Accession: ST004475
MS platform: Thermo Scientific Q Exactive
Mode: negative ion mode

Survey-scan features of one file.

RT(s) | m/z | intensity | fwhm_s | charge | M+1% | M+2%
340 | 204.968 | 5.1e4 | 3 | - | - | -
340 | 459.259 | 4.8e4 | 3 | - | - | -
340 | 463.254 | 4.8e4 | 5 | - | - | -
340 | 417.213 | 4.7e4 | 6 | - | - | -
340 | 303.181 | 4.6e4 | 3 | - | - | -
340 | 109.030 | 4.6e4 | 3 | - | - | -
340 | 329.160 | 4.1e4 | 5 | - | - | -
340 | 379.234 | 4.1e4 | 5 | - | - | -
340 | 235.181 | 4.0e4 | 5 | - | - | -
340 | 261.134 | 3.7e4 | 6 | - | - | -
340 | 121.066 | 3.7e4 | 3 | - | - | -
340 | 403.197 | 3.6e4 | 5 | - | - | -
340 | 125.043 | 3.6e4 | 11 | - | - | -
340 | 223.028 | 3.5e4 | 7 | - | - | -
340 | 195.077 | 3.4e4 | 8 | - | - | -
340 | 165.067 | 3.4e4 | 7 | - | - | -
340 | 213.113 | 3.3e4 | 5 | - | - | -
340 | 377.182 | 3.3e4 | 3 | - | - | -
340 | 109.066 | 3.3e4 | 4 | - | - | -
340 | 76.012 | 3.1e4 | 8 | - | - | -
340 | 118.030 | 3.1e4 | 6 | - | - | -
340 | 187.108 | 2.9e4 | 6 | - | - | -
340 | 461.239 | 2.9e4 | 3 | - | - | -
341 | 459.326 | 3.0e5 | 7 | - | - | -
341 | 105.955 | 1.3e5 | 5 | - | - | -
341 | 421.244 | 1.2e5 | 6 | - | - | -
341 | 109.041 | 1.0e5 | 10 | - | - | -
341 | 519.347 | 9.5e4 | 6 | - | - | -
341 | 321.192 | 6.3e4 | 5 | - | - | -
341 | 183.066 | 6.0e4 | 9 | - | - | -
341 | 275.150 | 5.6e4 | 6 | - | - | -
341 | 315.145 | 5.0e4 | 3 | - | - | -
341 | 151.076 | 4.9e4 | 5 | - | - | -
341 | 167.071 | 4.9e4 | 10 | - | - | -
341 | 401.218 | 4.8e4 | 4 | - | - | -
341 | 289.129 | 4.7e4 | 5 | - | - | -
341 | 72.993 | 4.4e4 | 9 | - | - | -
341 | 231.087 | 4.3e4 | 8 | - | - | -
341 | 154.062 | 4.1e4 | 4 | - | - | -
341 | 285.182 | 4.1e4 | 3 | - | - | -
341 | 215.103 | 4.0e4 | 4 | - | - | -
341 | 275.113 | 4.0e4 | 7 | - | - | -
341 | 343.176 | 3.8e4 | 5 | - | - | -
341 | 139.051 | 3.7e4 | 8 | - | - | -
341 | 303.145 | 3.6e4 | 7 | - | - | -
341 | 173.118 | 3.5e4 | 11 | - | - | -
341 | 125.061 | 3.4e4 | 10 | - | - | -
341 | 187.061 | 3.3e4 | 8 | - | - | -
341 | 152.072 | 3.1e4 | 4 | - | - | -
341 | 138.056 | 3.1e4 | 6 | - | - | -
341 | 163.040 | 3.0e4 | 7 | - | - | -
341 | 445.244 | 2.9e4 | 5 | - | - | -
341 | 245.139 | 2.9e4 | 7 | - | - | -
342 | 137.024 | 9.2e4 | 9 | - | - | -
342 | 235.973 | 8.9e4 | 41 | - | - | -
342 | 239.059 | 6.5e4 | 9 | - | - | -
342 | 179.918 | 6.3e4 | 7 | - | - | -
342 | 148.906 | 6.1e4 | 4 | - | - | -
342 | 253.086 | 5.3e4 | 9 | - | - | -
342 | 173.082 | 4.5e4 | 8 | - | - | -
342 | 183.004 | 4.2e4 | 6 | - | - | -
342 | 158.910 | 3.8e4 | 5 | - | - | -
342 | 152.035 | 3.4e4 | 9 | - | - | -
342 | 111.009 | 3.3e4 | 6 | - | - | -
342 | 201.113 | 3.1e4 | 10 | - | - | -
342 | 123.056 | 1.1e5 | 9 | - | - | -
342 | 158.970 | 1.1e5 | 9 | - | - | -
342 | 131.091 | 8.0e4 | 10 | - | - | -
342 | 96.970 | 6.6e4 | 10 | - | - | -
342 | 71.013 | 5.3e4 | 12 | - | - | -
342 | 94.030 | 5.3e4 | 9 | - | - | -
342 | 166.014 | 4.9e4 | 6 | - | - | -
342 | 122.061 | 4.8e4 | 9 | - | - | -
342 | 167.066 | 3.5e4 | 6 | - | - | -
342 | 181.917 | 3.2e4 | 5 | - | - | -
342 | 137.072 | 2.9e4 | 8 | - | - | -
343 | 314.946 | 1.1e5 | 9 | - | - | -
343 | 95.025 | 8.3e4 | 9 | - | - | -
343 | 251.097 | 6.4e4 | 5 | - | - | -
343 | 269.212 | 5.4e4 | 9 | - | - | -
343 | 158.925 | 3.9e4 | 4 | - | - | -
343 | 474.882 | 3.3e4 | 6 | - | - | -
343 | 146.908 | 2.8e5 | 5 | - | - | -
343 | 126.056 | 1.5e5 | 9 | - | - | -
343 | 116.935 | 1.1e5 | 7 | - | - | -
343 | 376.906 | 4.8e4 | 6 | - | - | -
343 | 243.009 | 4.5e4 | 7 | - | - | -
344 | 182.921 | 9.0e4 | 2 | - | - | -
344 | 215.837 | 4.3e4 | 4 | - | - | -
344 | 91.050 | 3.0e4 | 8 | - | - | -
345 | 136.863 | 3.0e5 | 2 | - | - | -
345 | 134.866 | 2.7e5 | 3 | - | - | -
345 | 155.874 | 2.2e5 | 3 | - | - | -
345 | 174.992 | 1.7e5 | 8 | - | - | -
345 | 219.002 | 1.2e5 | 4 | - | - | -
345 | 172.958 | 1.1e5 | 6 | - | - | -
345 | 136.862 | 1.1e5 | 2 | - | - | -
345 | 177.077 | 9.4e4 | 4 | - | - | -
345 | 173.956 | 9.3e4 | 4 | - | - | -
345 | 88.004 | 7.3e4 | 11 | - | - | -
345 | 112.040 | 7.0e4 | 12 | - | - | -
345 | 93.035 | 6.5e4 | 9 | - | - | -
345 | 224.803 | 6.1e4 | 2 | - | - | -
345 | 156.001 | 5.8e4 | 10 | - | - | -
345 | 184.918 | 5.0e4 | 2 | - | - | -
345 | 160.949 | 4.2e4 | 3 | - | - | -
345 | 157.871 | 4.1e4 | 3 | - | - | -
345 | 175.061 | 4.0e4 | 6 | - | - | -
345 | 242.176 | 3.4e4 | 6 | - | - | -
345 | 79.957 | 3.3e4 | 5 | - | - | -
345 | 127.897 | 3.3e5 | 4 | - | - | -
345 | 145.050 | 3.0e5 | 5 | - | - | -
345 | 158.939 | 2.8e5 | 5 | - | - | -
345 | 74.024 | 2.8e5 | 4 | 1 | 6 | -
345 | 117.019 | 2.5e5 | 3 | - | - | -
345 | 162.940 | 2.5e5 | 4 | - | - | -
345 | 171.958 | 2.4e5 | 5 | - | - | -
345 | 114.936 | 2.4e5 | 8 | - | - | -
345 | 104.021 | 2.2e5 | 5 | - | - | -
345 | 116.929 | 2.1e5 | 4 | - | - | -
345 | 195.051 | 2.1e5 | 3 | - | - | -
345 | 218.006 | 1.7e5 | 41 | - | - | -
345 | 119.976 | 1.6e5 | 4 | - | - | -
345 | 135.030 | 1.4e5 | 2 | - | - | -
345 | 148.906 | 1.3e5 | 4 | - | - | -
345 | 72.009 | 1.1e5 | 3 | - | - | -
345 | 156.912 | 1.1e5 | 5 | - | - | -
345 | 116.035 | 1.1e5 | 7 | - | - | -
345 | 159.066 | 9.5e4 | 8 | - | - | -
345 | 160.935 | 9.5e4 | 2 | - | - | -
345 | 137.036 | 8.8e4 | 9 | - | - | -
345 | 157.872 | 7.7e4 | 2 | - | - | -
345 | 165.038 | 7.6e4 | 5 | - | - | -
345 | 135.971 | 7.5e4 | 4 | - | - | -
345 | 154.947 | 6.5e4 | 6 | - | - | -
345 | 138.860 | 6.3e4 | 2 | - | - | -
345 | 165.040 | 5.9e4 | 4 | - | - | -
345 | 278.929 | 5.9e4 | 4 | - | - | -
345 | 161.082 | 4.9e4 | 7 | - | - | -
345 | 99.926 | 4.7e4 | 3 | - | - | -
345 | 159.939 | 4.6e4 | 4 | - | - | -
345 | 87.020 | 3.6e4 | 6 | - | - | -
345 | 120.987 | 3.4e4 | 8 | - | - | -
345 | 196.025 | 3.3e4 | 5 | - | - | -
345 | 102.056 | 2.9e4 | 5 | - | - | -
346 | 157.055 | 2.7e5 | 2 | - | - | -
346 | 157.087 | 1.7e5 | 12 | - | - | -
346 | 251.071 | 1.6e5 | 7 | - | - | -
346 | 157.050 | 6.3e4 | 8 | - | - | -
346 | 94.972 | 5.8e4 | 11 | - | - | -
346 | 130.059 | 4.9e4 | 8 | - | - | -
346 | 213.015 | 4.9e4 | 9 | - | - | -
346 | 158.910 | 4.1e4 | 4 | - | - | -
346 | 120.035 | 4.0e4 | 11 | - | - | -
346 | 96.960 | 3.8e4 | 7 | - | - | -
346 | 259.091 | 3.3e5 | 2 | - | - | -
346 | 190.015 | 2.2e5 | 2 | - | - | -
346 | 265.075 | 2.1e5 | 2 | - | - | -
346 | 459.326 | 1.8e5 | 3 | 1 | 33 | -
346 | 305.160 | 1.6e5 | 2 | - | - | -
346 | 418.974 | 1.6e5 | 2 | - | - | -
346 | 333.155 | 1.5e5 | 2 | - | - | -
346 | 130.061 | 1.3e5 | 30 | - | - | -
346 | 325.184 | 1.2e5 | 10 | - | - | -
346 | 157.123 | 1.2e5 | 10 | - | - | -
346 | 335.171 | 1.0e5 | 3 | - | - | -
346 | 239.997 | 1.0e5 | 3 | - | - | -
346 | 361.187 | 9.4e4 | 2 | - | - | -
346 | 297.153 | 7.2e4 | 8 | - | - | -
346 | 128.045 | 6.0e4 | 11 | - | - | -
346 | 316.978 | 4.4e4 | 3 | - | - | -
346 | 125.097 | 4.1e4 | 10 | - | - | -
347 | 528.066 | 2.8e5 | 3 | - | - | -
347 | 360.989 | 2.2e5 | 3 | - | - | -
347 | 278.986 | 1.3e5 | 2 | - | - | -
347 | 328.984 | 1.1e5 | 7 | - | - | -
347 | 171.027 | 8.8e4 | 3 | - | - | -
347 | 180.957 | 8.3e4 | 2 | - | - | -
347 | 307.997 | 1.8e5 | 3 | - | - | -
348 | 203.032 | 2.9e5 | 9 | - | - | -
348 | 463.012 | 2.8e5 | 4 | - | - | -
348 | 197.043 | 1.9e5 | 3 | - | - | -
349 | 280.978 | 3.5e5 | 6 | - | - | -
349 | 615.995 | 2.7e5 | 6 | - | - | -
349 | 346.019 | 2.7e5 | 3 | - | - | -
349 | 645.517 | 2.4e5 | 3 | - | - | -
349 | 619.019 | 2.1e5 | 3 | - | - | -
349 | 510.024 | 1.6e5 | 6 | - | - | -
349 | 386.787 | 3.2e5 | 3 | - | - | -
349 | 701.022 | 2.5e5 | 6 | - | - | -
350 | 575.996 | 1.7e5 | 6 | - | - | -
350 | 139.748 | 8.1e4 | 4 | - | - | -
350 | 82.003 | 3.5e5 | 6 | - | - | -
350 | 768.521 | 3.4e5 | 11 | - | - | -
350 | 526.988 | 2.1e5 | 3 | - | - | -
350 | 691.187 | 2.0e5 | 10 | - | - | -
350 | 986.010 | 1.9e5 | 11 | - | - | -
350 | 715.650 | 1.7e5 | 6 | - | - | -
350 | 469.705 | 8.7e4 | 4 | - | - | -
350 | 85.595 | 7.1e4 | 8 | - | - | -
